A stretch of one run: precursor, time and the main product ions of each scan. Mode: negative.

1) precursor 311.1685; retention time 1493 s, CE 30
311.171/1.000|223.208/0.692|267.195/0.498|98.025/0.414|77.071/0.358|61.988/0.350|235.972/0.337|129.970/0.298

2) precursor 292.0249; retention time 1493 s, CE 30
61.988/1.000|248.203/0.830|59.014/0.686|193.159/0.272|76.035/0.247

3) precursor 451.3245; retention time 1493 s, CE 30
121.029/1.000|61.988/0.227|146.966/0.150|206.009/0.104|364.975/0.099|371.277/0.092|139.947/0.074

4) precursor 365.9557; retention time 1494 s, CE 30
283.264/1.000|119.947/0.279|284.268/0.272|59.014/0.134|165.202/0.057|188.052/0.043|170.983/0.041

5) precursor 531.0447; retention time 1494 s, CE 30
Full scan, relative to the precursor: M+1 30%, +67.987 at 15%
203.033/1.000|121.030/0.648|141.017/0.534|160.108/0.321

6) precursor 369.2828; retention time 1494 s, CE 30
369.284/1.000|59.014/0.774|141.017/0.491|61.988/0.467|146.967/0.397|99.009/0.290|59.002/0.227

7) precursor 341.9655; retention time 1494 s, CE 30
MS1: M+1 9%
112.985/1.000|119.947/0.363|59.014/0.269|214.258/0.215

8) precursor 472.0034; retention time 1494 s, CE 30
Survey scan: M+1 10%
143.992/1.000|61.989/0.335|424.469/0.130|210.957/0.126

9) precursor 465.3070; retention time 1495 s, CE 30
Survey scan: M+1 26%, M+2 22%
59.014/1.000|405.288/0.409|221.955/0.195|345.817/0.188

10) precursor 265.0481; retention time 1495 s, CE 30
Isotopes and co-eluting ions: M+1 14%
121.029/1.000|51.746/0.118|200.506/0.114|74.562/0.103|77.143/0.097

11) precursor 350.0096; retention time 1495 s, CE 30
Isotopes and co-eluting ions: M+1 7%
121.029/1.000|59.014/0.498|61.989/0.202|54.350/0.195|53.560/0.191|55.506/0.180|97.530/0.172

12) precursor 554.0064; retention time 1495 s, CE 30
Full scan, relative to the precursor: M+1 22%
143.991/1.000|194.059/0.202|112.663/0.189

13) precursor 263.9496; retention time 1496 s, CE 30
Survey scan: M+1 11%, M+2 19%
63.307/1.000|202.809/0.994|73.039/0.910|72.358/0.875|72.487/0.862|114.288/0.813|185.673/0.753|174.277/0.706

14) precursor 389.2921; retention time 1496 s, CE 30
59.014/1.000|143.991/0.061

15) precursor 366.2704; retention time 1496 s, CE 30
121.029/1.000|203.031/0.668|119.947/0.649|284.268/0.452|286.011/0.160|143.952/0.136

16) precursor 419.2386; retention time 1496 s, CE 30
255.232/1.000|337.236/0.765|59.014/0.556|341.040/0.474|141.017/0.420

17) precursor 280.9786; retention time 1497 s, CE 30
116.972/1.000|50.070/0.224|136.953/0.186

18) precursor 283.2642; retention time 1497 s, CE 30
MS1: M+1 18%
283.264/1.000|283.347/0.008

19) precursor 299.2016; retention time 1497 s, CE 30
299.202/1.000|217.005/0.538|59.014/0.467|52.081/0.260|79.059/0.242|132.941/0.220

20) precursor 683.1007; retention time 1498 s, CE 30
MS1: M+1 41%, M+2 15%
142.698/1.000|590.953/0.989|83.536/0.951|72.924/0.924|197.432/0.901|211.094/0.890

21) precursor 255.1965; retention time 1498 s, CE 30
255.233/1.000|255.204/0.024

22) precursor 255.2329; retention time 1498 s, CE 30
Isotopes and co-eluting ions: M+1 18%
255.233/1.000|255.204/0.028|255.303/0.006|255.162/0.006|255.288/0.006

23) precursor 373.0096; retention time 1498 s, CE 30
61.988/1.000|141.017/0.353|127.002/0.232|59.014/0.181

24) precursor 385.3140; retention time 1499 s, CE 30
369.284/1.000|177.991/0.901|99.068/0.781|352.435/0.722

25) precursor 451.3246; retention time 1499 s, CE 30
121.029/1.000|146.966/0.223|206.007/0.149|61.988/0.117

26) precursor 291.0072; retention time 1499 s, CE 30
61.988/1.000|127.001/0.149|59.014/0.094|141.018/0.061|228.970/0.046|248.967/0.042

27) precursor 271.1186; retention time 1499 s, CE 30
271.119/1.000|69.313/0.632

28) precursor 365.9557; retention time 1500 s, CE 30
283.265/1.000|284.267/0.231|119.947/0.217|61.988/0.091|57.008/0.060|147.950/0.056|59.014/0.052|354.100/0.052

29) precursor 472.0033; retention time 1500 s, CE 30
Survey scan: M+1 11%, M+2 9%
143.992/1.000|61.988/0.346|388.939/0.161|375.982/0.137|169.008/0.121|152.179/0.117

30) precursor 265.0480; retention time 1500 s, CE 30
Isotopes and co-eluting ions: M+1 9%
121.029/1.000|136.986/0.109|145.315/0.104|236.593/0.101|57.647/0.098

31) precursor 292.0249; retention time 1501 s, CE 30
61.988/1.000|248.203/0.642|59.014/0.581|57.917/0.250|270.272/0.242|110.111/0.202

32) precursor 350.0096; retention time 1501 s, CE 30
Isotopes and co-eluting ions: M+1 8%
121.029/1.000|59.014/0.672|108.501/0.179|159.465/0.172|78.171/0.170|132.446/0.167|74.942/0.157

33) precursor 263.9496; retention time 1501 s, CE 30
156.835/1.000|171.280/0.799|211.977/0.769

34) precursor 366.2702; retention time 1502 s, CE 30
121.030/1.000|119.947/0.580|203.033/0.526|284.268/0.350|61.989/0.156|59.014/0.140|180.085/0.117

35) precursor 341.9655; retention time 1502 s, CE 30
112.986/1.000|119.947/0.286|324.426/0.170|103.774/0.162|124.381/0.159|125.701/0.158|63.642/0.157|138.863/0.138

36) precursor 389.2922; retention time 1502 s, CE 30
59.014/1.000|143.991/0.071|61.988/0.025

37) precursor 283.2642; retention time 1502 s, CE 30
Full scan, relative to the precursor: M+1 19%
283.264/1.000|283.183/0.007|283.346/0.007|283.330/0.006

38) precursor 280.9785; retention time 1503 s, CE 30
116.973/1.000|172.595/0.211|90.767/0.204|67.191/0.203|75.757/0.201|119.397/0.200|106.449/0.189|90.673/0.180

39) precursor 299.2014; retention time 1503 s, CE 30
299.202/1.000|217.004/0.962|59.014/0.767|239.158/0.367|54.914/0.296|247.777/0.254

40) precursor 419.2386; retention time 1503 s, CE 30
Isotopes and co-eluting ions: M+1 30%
255.234/1.000|59.014/0.558|337.235/0.460|198.062/0.349

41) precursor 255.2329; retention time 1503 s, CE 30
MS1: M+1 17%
255.233/1.000|255.204/0.027|255.162/0.007|255.303/0.007|255.287/0.006

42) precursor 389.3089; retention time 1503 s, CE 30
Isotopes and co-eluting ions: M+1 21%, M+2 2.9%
59.014/1.000|143.992/0.066|61.988/0.024

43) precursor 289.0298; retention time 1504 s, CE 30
59.014/1.000|228.974/0.149|60.017/0.114|204.976/0.093|229.982/0.037|63.028/0.030|50.005/0.029

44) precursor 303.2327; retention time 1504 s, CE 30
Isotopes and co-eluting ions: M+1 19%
303.231/1.000|59.014/0.878|129.140/0.501|121.030/0.493|164.864/0.356

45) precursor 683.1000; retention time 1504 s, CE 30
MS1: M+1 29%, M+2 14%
307.561/1.000|424.722/0.887

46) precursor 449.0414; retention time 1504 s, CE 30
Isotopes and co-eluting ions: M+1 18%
203.032/1.000|121.030/0.432|141.017/0.429|59.014/0.116|115.086/0.114|379.906/0.110|68.935/0.110|103.082/0.104

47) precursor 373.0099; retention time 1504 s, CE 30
61.988/1.000|127.001/0.455|143.991/0.304|59.014/0.266|141.017/0.199|125.063/0.178|93.861/0.170|117.042/0.166|142.032/0.158

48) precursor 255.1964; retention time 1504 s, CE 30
79.875/1.000

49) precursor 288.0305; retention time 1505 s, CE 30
59.014/1.000|227.973/0.154|203.973/0.147|228.981/0.043|185.962/0.022

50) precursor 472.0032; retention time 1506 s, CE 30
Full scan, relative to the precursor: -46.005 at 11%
143.991/1.000|61.988/0.271|92.972/0.121|391.851/0.099

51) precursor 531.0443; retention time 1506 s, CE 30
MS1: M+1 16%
203.032/1.000|141.017/0.574|121.030/0.565|90.132/0.252|60.510/0.195

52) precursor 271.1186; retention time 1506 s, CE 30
153.842/1.000|56.048/0.976|271.118/0.973|109.856/0.929|86.970/0.884|68.936/0.782

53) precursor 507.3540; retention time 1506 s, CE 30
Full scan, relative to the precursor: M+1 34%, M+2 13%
59.014/1.000|351.631/0.292|178.988/0.289|97.052/0.253

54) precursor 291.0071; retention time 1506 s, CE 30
61.988/1.000|127.001/0.137|59.014/0.125|141.017/0.057|109.027/0.049|124.032/0.044|76.014/0.043|58.008/0.043

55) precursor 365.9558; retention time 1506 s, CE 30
283.264/1.000|284.266/0.247|119.947/0.243|59.014/0.108|283.301/0.058|61.988/0.053|249.093/0.049|90.070/0.049|53.028/0.047|150.850/0.039

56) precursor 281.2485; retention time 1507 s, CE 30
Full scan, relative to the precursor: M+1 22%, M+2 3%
281.249/1.000|116.972/0.084

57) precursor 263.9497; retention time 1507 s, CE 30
59.014/1.000|78.386/0.735|58.008/0.692|148.742/0.628|108.498/0.596

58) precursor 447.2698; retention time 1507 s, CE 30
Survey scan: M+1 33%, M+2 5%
283.267/1.000|119.947/0.602|365.268/0.554|59.014/0.352|141.017/0.323|209.144/0.257|246.746/0.191

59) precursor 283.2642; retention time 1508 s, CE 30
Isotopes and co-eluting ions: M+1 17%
283.264/1.000|283.347/0.008

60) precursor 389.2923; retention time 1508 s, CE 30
59.014/1.000|143.992/0.064|61.988/0.022

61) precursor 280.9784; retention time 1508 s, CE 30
116.972/1.000|152.107/0.156

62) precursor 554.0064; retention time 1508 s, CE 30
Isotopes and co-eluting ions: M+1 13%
143.991/1.000|322.854/0.229|61.988/0.212|297.913/0.205

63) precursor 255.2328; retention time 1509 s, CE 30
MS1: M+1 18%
255.233/1.000|255.204/0.028|255.162/0.007|255.303/0.007|255.287/0.005

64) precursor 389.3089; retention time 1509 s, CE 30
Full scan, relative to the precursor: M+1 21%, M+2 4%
59.014/1.000|143.991/0.079|61.988/0.029

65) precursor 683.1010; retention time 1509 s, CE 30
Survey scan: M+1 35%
124.789/1.000|106.587/0.883|210.577/0.862|358.207/0.825|175.476/0.821|106.267/0.806|121.963/0.777

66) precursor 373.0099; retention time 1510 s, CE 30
61.988/1.000|141.017/0.759|127.001/0.717|59.014/0.446|143.992/0.358|280.307/0.284|160.891/0.262|373.014/0.236

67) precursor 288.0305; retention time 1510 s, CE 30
59.014/1.000|227.973/0.153|203.973/0.147|228.980/0.045|185.962/0.023

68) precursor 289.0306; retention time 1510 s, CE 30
59.014/1.000|60.017/0.124|228.975/0.117|204.975/0.089|186.964/0.035|203.974/0.026|61.988/0.026|250.930/0.025|65.908/0.025|191.180/0.023

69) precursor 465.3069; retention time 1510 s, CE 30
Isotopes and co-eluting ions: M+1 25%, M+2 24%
59.014/1.000|405.284/0.212|297.380/0.146|70.519/0.123

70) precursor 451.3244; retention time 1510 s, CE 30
121.030/1.000|146.966/0.235|143.991/0.160|141.017/0.133|61.988/0.124|206.009/0.124|332.925/0.091|331.688/0.089|130.851/0.083|51.940/0.083

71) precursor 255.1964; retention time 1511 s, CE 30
255.233/1.000|255.205/0.024|255.164/0.006

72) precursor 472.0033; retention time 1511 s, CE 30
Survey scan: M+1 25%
143.991/1.000|61.988/0.250|112.010/0.102|57.065/0.094

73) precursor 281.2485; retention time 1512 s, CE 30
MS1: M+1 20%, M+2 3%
281.249/1.000|116.972/0.080

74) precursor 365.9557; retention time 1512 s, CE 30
283.264/1.000|119.947/0.348|284.268/0.293|59.014/0.107|61.989/0.069|59.053/0.054|124.940/0.053

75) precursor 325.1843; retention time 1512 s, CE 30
325.184/1.000|72.686/0.265|98.537/0.262|77.229/0.245|165.133/0.243|66.186/0.235|151.363/0.229

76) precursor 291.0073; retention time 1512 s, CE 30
61.988/1.000|127.002/0.164|59.014/0.149|141.018/0.084|76.051/0.044

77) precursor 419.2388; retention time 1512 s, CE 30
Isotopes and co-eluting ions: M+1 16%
337.237/1.000|255.233/0.887|141.017/0.633|59.014/0.567|106.145/0.377|310.997/0.363|120.120/0.360|98.058/0.353|267.246/0.346|61.989/0.342

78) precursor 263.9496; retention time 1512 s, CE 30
62.764/1.000|97.128/0.934|50.180/0.899|184.701/0.889|215.522/0.837|147.471/0.836|259.635/0.828|146.732/0.822|253.780/0.812|173.254/0.805

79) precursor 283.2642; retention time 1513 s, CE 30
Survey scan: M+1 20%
283.264/1.000|119.947/0.006

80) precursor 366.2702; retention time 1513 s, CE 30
121.030/1.000|284.268/0.562|119.947/0.562|203.033/0.467|61.988/0.150|143.992/0.141|284.067/0.131|198.228/0.121|215.216/0.112|73.094/0.110

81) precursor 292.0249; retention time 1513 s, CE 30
61.988/1.000|59.014/0.490|248.203/0.446|74.003/0.214

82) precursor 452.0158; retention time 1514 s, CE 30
121.029/1.000|206.007/0.140|141.017/0.132|61.988/0.092|137.059/0.080|310.169/0.072|320.742/0.071

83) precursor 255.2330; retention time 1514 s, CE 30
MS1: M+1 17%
255.233/1.000|255.204/0.029|255.162/0.007|255.303/0.007|255.287/0.006

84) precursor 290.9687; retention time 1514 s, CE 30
61.988/1.000|127.001/0.191|59.014/0.133|141.016/0.093

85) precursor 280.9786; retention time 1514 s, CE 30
116.973/1.000|174.213/0.140

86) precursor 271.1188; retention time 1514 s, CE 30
141.681/1.000|67.061/0.968|76.724/0.927|74.283/0.911|102.788/0.882

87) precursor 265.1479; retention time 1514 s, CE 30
121.029/1.000|265.148/0.387|206.149/0.128|171.093/0.115|58.047/0.110

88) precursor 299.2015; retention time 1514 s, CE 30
299.203/1.000|217.004/0.600|59.014/0.498|144.885/0.230

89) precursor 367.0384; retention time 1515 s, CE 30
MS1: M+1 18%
121.029/1.000|203.032/0.567|284.267/0.162|308.969/0.139|141.017/0.113|211.218/0.079

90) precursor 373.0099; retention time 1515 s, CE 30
61.988/1.000|127.001/0.580|143.992/0.329|141.017/0.316|59.014/0.223

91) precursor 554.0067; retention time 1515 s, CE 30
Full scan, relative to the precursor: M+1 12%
143.991/1.000|61.988/0.191|146.966/0.187|219.092/0.175

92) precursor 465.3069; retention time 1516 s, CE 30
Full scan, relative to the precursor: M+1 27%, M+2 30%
59.014/1.000|405.284/0.365|243.142/0.191|376.829/0.187|234.003/0.167|61.989/0.148

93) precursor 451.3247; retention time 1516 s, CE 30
121.029/1.000|141.018/0.117|61.988/0.111|146.966/0.104|119.867/0.085|204.980/0.077|206.007/0.077|135.839/0.076|310.960/0.075|416.213/0.074

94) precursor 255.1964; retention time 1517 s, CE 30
255.233/1.000|255.205/0.025

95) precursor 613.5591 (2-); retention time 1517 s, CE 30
283.265/1.000|203.033/0.502|141.018/0.260|141.190/0.223|783.285/0.222|457.914/0.201|267.581/0.184

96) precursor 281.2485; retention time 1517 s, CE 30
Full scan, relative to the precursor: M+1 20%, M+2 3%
281.249/1.000|116.972/0.086

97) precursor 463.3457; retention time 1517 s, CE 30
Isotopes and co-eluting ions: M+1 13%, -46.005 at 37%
283.265/1.000|59.014/0.263|250.788/0.132|134.001/0.118

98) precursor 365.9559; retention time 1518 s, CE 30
283.264/1.000|119.947/0.309|284.268/0.249|59.014/0.127|283.301/0.072|61.989/0.067|94.904/0.052|220.916/0.048

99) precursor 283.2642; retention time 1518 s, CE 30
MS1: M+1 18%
283.264/1.000|118.970/0.006|119.947/0.005

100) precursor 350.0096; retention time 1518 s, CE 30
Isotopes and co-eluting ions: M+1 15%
121.029/1.000|59.014/0.454|61.988/0.314|93.189/0.210|153.603/0.193|111.339/0.183|116.780/0.180|59.425/0.177

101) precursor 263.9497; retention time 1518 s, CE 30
160.609/1.000|72.202/0.916|185.666/0.855

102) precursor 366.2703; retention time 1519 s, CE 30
121.030/1.000|119.947/0.625|203.034/0.457|284.268/0.437|59.014/0.164|143.992/0.146|348.327/0.135|165.092/0.132|61.988/0.127

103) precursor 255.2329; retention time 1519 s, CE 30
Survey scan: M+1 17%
255.233/1.000|255.205/0.026|255.304/0.007|255.162/0.007

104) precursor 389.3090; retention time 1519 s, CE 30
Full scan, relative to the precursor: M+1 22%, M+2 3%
59.014/1.000|143.991/0.084|61.988/0.031

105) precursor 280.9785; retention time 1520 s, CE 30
116.973/1.000|184.945/0.171|210.009/0.151

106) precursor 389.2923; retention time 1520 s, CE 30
59.014/1.000|143.991/0.087

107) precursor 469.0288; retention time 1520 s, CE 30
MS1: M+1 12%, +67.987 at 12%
141.017/1.000|223.020/0.144|61.988/0.130|75.912/0.051|146.899/0.047

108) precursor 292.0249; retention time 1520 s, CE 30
61.988/1.000|248.203/0.952|59.014/0.834|72.070/0.294

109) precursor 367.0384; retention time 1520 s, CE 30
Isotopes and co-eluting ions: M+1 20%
121.029/1.000|203.033/0.537|284.268/0.182|141.017/0.157|308.968/0.092|303.866/0.075|324.968/0.074|161.167/0.065|105.018/0.062

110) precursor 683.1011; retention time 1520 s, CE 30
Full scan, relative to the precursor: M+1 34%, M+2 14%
250.868/1.000|167.701/0.911|243.640/0.835

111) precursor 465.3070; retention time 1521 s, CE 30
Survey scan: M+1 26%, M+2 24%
59.014/1.000|405.288/0.269|283.265/0.259|348.914/0.163

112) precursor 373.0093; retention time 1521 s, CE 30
61.988/1.000|127.001/0.563|141.017/0.501|59.014/0.484|143.991/0.460|56.907/0.185|74.091/0.183

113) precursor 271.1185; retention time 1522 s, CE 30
75.894/1.000|166.003/0.924|89.068/0.843|106.137/0.825|61.016/0.753

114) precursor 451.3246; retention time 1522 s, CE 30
121.029/1.000|206.007/0.161|146.967/0.143|61.988/0.129|143.991/0.108|119.947/0.077|131.133/0.077

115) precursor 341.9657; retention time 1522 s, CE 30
112.986/1.000|61.988/0.487|119.947/0.167|77.078/0.148

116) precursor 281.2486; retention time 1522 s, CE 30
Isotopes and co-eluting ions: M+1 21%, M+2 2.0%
281.249/1.000|116.972/0.080

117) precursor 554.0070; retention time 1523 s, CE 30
143.992/1.000|122.631/0.186|68.604/0.170|122.415/0.161|297.878/0.159

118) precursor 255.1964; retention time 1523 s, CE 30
255.233/1.000|255.205/0.024

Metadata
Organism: Caenorhabditis elegans
Mass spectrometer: Thermo Orbitrap ID-X Tribrid
Study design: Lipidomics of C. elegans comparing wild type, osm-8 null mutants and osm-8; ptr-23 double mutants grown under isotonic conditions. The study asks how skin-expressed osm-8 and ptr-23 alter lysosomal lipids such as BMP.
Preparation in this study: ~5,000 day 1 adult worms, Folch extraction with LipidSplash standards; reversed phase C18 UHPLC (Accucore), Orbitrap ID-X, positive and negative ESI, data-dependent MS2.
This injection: time: day 1 adult; method: negative mode lipidomics, C18; medium: NGM plates with OP50, 51 mM NaCl; genotype: osm-8(dr170) mutant; material: whole worms (day 1 adults)
Study: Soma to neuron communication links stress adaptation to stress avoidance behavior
